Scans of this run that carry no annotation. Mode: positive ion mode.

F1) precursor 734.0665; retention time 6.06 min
m/e,rel_int
86.098,3
125.000,6
184.074,100
185.077,26
731.199,3

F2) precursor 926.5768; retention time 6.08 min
m/e,rel_int
184.073,11
732.551,100
926.576,26

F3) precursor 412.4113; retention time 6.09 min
m/e,rel_int
62.063,3
324.323,5
371.352,1
371.371,2
394.397,10
395.385,11
412.414,100

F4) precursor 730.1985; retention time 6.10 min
m/e,rel_int
125.000,4
184.073,100
711.588,3

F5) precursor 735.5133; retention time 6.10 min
m/e,rel_int
125.001,3
184.073,100
185.076,36
186.078,31
187.078,4
733.197,6

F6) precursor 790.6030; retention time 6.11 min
m/e,rel_int
184.074,17
369.351,6
603.531,4
604.536,6
605.539,23
649.517,13
732.551,100

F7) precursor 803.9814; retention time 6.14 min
m/e,rel_int
184.074,100
603.537,81
604.540,86
623.598,20
641.634,23
745.559,34
745.586,21
758.572,22
786.543,16
786.563,34

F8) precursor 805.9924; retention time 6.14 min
m/e,rel_int
125.003,2
184.074,100
603.547,3
621.487,4
622.493,5
746.478,7
782.576,3
788.545,3
803.975,5

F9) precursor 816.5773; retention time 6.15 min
m/e,rel_int
184.075,18
758.570,100

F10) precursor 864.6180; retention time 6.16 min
m/e,rel_int
184.074,11
679.566,57
723.535,9
806.569,100

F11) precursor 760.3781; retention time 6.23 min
m/e,rel_int
125.000,4
184.074,100
185.077,21
186.077,5
720.550,3

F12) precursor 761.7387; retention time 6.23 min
m/e,rel_int
125.000,3
184.073,100
185.076,43
186.078,32
187.081,4
759.130,6

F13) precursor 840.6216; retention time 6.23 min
m/e,rel_int
184.073,13
655.556,8
782.567,100
840.611,21

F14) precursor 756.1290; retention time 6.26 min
m/e,rel_int
124.998,7
184.075,100
185.076,8
550.478,6
560.550,11
561.537,27
696.451,6
696.477,18
734.555,7
735.580,7

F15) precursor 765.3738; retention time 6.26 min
m/e,rel_int
623.502,29
624.504,100

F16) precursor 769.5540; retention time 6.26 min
m/e,rel_int
184.073,60
185.077,6
597.483,11
624.500,14
628.519,13
721.474,17
758.561,100
759.572,7
760.574,10
762.590,7

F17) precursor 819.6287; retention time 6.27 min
m/e,rel_int
184.074,19
185.077,4
186.076,3
603.534,8
760.575,21
761.576,100
802.559,2
808.580,5

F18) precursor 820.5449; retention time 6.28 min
m/e,rel_int
184.073,54
338.306,26
385.273,100
436.291,7
603.537,15
604.540,13
635.543,12
760.578,12
761.570,12
762.591,41

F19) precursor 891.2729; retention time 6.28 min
m/e,rel_int
59.062,5
184.071,8
353.284,2
613.555,6
613.564,2
705.581,100
706.580,58
832.580,42
833.559,4
891.277,47

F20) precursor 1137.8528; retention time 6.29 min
m/e,rel_int
184.075,7
185.076,3
623.501,3
624.504,3
746.552,4
758.567,100
759.570,63
764.509,6
782.563,3
943.625,3

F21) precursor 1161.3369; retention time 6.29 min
m/e,rel_int
184.074,23
748.584,24
758.564,100
764.505,29
765.530,21
780.554,77
781.555,27
782.551,39
784.581,71
1161.323,52

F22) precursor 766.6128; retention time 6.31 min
m/e,rel_int
184.073,4
623.499,11
624.503,16
625.508,100

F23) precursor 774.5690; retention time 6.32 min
m/e,rel_int
184.074,21
339.288,9
340.292,13
341.295,7
386.277,8
589.551,24
633.521,100
716.553,19
746.566,42
747.568,26

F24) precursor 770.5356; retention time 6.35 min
m/e,rel_int
184.074,39
311.256,26
313.272,22
337.274,53
573.485,100
591.495,82
627.532,47
711.484,30
727.464,25
746.563,27

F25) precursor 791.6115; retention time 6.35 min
m/e,rel_int
184.073,3
649.515,11
650.517,100

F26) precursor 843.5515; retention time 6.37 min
m/e,rel_int
184.073,14
702.543,2
784.579,10
785.584,100
843.557,2

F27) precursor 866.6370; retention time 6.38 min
m/e,rel_int
184.073,11
681.572,10
808.579,100

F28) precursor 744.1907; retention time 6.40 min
m/e,rel_int
184.072,100
262.251,24
546.523,38
582.541,22
600.505,18
602.509,47
602.532,16
603.532,78
708.576,92
726.583,48

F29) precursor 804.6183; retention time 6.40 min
m/e,rel_int
184.073,15
746.565,100
804.617,18

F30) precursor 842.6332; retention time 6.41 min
m/e,rel_int
184.073,12
784.582,100
842.633,16

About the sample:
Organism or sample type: Mus musculus
This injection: health: diabetic; material: Sciatic Nerve; method: positive ion mode; genotype: db/db diabetic
Data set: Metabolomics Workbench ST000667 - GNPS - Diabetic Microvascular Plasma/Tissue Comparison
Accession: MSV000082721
